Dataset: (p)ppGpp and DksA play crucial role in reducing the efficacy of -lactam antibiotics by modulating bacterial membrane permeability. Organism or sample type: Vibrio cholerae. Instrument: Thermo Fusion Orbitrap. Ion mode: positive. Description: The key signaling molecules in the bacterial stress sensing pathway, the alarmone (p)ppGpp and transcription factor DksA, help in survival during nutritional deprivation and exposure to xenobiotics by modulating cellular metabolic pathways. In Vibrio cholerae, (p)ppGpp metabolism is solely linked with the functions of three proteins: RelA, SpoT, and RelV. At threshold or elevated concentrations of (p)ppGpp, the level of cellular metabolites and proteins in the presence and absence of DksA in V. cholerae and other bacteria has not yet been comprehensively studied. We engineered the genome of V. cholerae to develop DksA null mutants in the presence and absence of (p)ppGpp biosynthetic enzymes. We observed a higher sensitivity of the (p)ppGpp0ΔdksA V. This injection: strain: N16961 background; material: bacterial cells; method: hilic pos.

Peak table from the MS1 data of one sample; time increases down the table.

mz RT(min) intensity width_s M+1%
505.1835 2.32 1.2e4 44 -
513.5722 2.32 1.2e4 12 -
170.8544 2.32 1.2e4 23 -
439.6396 2.32 1.1e4 14 -
98.9189 2.32 1.1e4 78 -
490.5480 2.32 1.1e4 30 -
526.5408 2.32 1.0e4 9 -
616.4471 2.32 9.5e3 11 -
587.5050 2.32 9.4e3 9 -
571.5307 2.32 9.3e3 12 -
694.3742 2.32 9.1e3 9 -
602.4704 2.32 8.9e3 7 -
622.4390 2.32 8.4e3 9 -
632.4216 2.32 8.3e3 7 -
143.0815 2.32 8.2e3 9 -
636.4155 2.32 7.5e3 11 -
569.5335 2.32 7.0e3 11 -
927.3160 2.32 7.0e3 12 -
451.1730 2.32 6.9e3 12 -
437.1937 2.32 6.7e3 14 -
509.5777 2.32 6.5e3 7 -
306.7400 2.32 6.1e3 16 -
992.1018 2.32 5.4e3 9 -
515.5699 2.32 5.2e3 7 -
320.7167 2.35 4.3e4 44 -
346.3468 2.35 2.2e4 9 -
188.9021 2.35 1.9e4 7 -
482.5587 2.35 1.5e4 18 -
342.2388 2.35 1.3e4 34 -
634.4185 2.35 1.3e4 9 -
192.1747 2.35 1.0e4 20 -
818.3593 2.35 9.9e3 200 -
324.7115 2.35 9.1e3 49 -
116.0707 2.35 9.0e3 88 -
721.5070 2.35 9.0e3 14 -
423.6658 2.35 8.4e3 11 -
530.5350 2.35 8.0e3 11 -
259.1119 2.35 7.9e3 16 -
172.8514 2.35 7.7e3 21 -
456.6024 2.35 7.4e3 14 -
